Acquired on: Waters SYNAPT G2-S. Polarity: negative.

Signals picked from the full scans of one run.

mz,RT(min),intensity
379.163,2.78,9.8e2
441.177,2.78,7.1e2
124.048,2.78,6.0e2
333.120,2.78,5.1e2
598.124,2.78,4.4e2
466.070,2.80,4.6e3
479.119,2.80,2.9e3
446.994,2.80,2.9e3
647.129,2.80,2.1e3
378.159,2.80,2.1e3
429.178,2.80,2.0e3
405.177,2.80,1.8e3
282.968,2.80,9.1e2
261.134,2.80,9.0e2
495.976,2.80,8.3e2
228.124,2.80,7.8e2
357.155,2.80,6.4e2
733.192,2.80,6.0e2
457.173,2.80,2.9e2
413.183,2.80,2.7e2
480.004,2.82,3.3e3
195.066,2.82,1.5e3
748.195,2.82,1.3e3
677.121,2.82,1.2e3
612.178,2.82,9.1e2
136.040,2.82,6.5e2
461.073,2.82,5.1e2
458.023,2.82,4.7e2
533.165,2.82,3.1e2
348.148,2.83,3.9e3
453.081,2.83,3.8e3
488.157,2.83,3.4e3
666.090,2.83,2.4e3
392.138,2.83,2.0e3
255.066,2.83,1.8e3
291.135,2.83,9.7e2
307.176,2.83,6.9e2
283.118,2.83,6.6e2
377.197,2.83,5.0e2
353.127,2.83,4.2e2
239.072,2.83,3.8e2
232.002,2.83,3.2e2
293.016,2.85,3.1e3
253.051,2.85,2.9e3
132.045,2.85,2.7e3
243.124,2.85,2.4e3
119.050,2.85,1.9e3
295.130,2.85,1.1e3
202.108,2.85,1.0e3
167.036,2.85,1.0e3
358.198,2.85,1.0e3
241.108,2.85,8.9e2
521.167,2.85,8.7e2
339.036,2.85,8.2e2
367.146,2.85,6.2e2
535.110,2.85,4.9e2
304.122,2.85,4.6e2
281.138,2.85,4.5e2
181.050,2.85,3.7e2
277.003,2.85,3.1e2
266.995,2.87,3.5e3
373.150,2.87,2.0e3
263.150,2.87,2.0e3
418.208,2.87,1.8e3
417.177,2.87,1.4e3
227.129,2.87,1.3e3
251.103,2.87,1.3e3
257.103,2.87,1.2e3
462.968,2.87,8.2e2
301.165,2.87,6.1e2
187.134,2.87,5.7e2
287.057,2.87,4.8e2
212.425,2.87,3.4e2
259.062,2.87,2.9e2
137.060,2.87,2.8e2
283.155,2.88,1.6e3
205.108,2.88,1.4e3
614.192,2.88,1.0e3
419.192,2.88,9.2e2
636.172,2.88,7.7e2
252.086,2.88,5.5e2
279.017,2.88,4.9e2
427.161,2.88,3.0e2
319.140,2.90,4.1e3
547.147,2.90,3.5e3
277.129,2.90,1.6e3
335.170,2.90,1.6e3
215.001,2.90,1.3e3
620.158,2.90,6.0e2
185.118,2.90,5.5e2
652.165,2.92,4.3e3
138.092,2.92,3.6e3
223.061,2.92,2.0e3
849.281,2.92,1.8e3
254.981,2.92,6.4e2
333.192,2.92,5.1e2
346.097,2.94,3.0e3
680.070,2.94,2.4e3
691.099,2.94,2.2e3
193.050,2.94,1.7e3
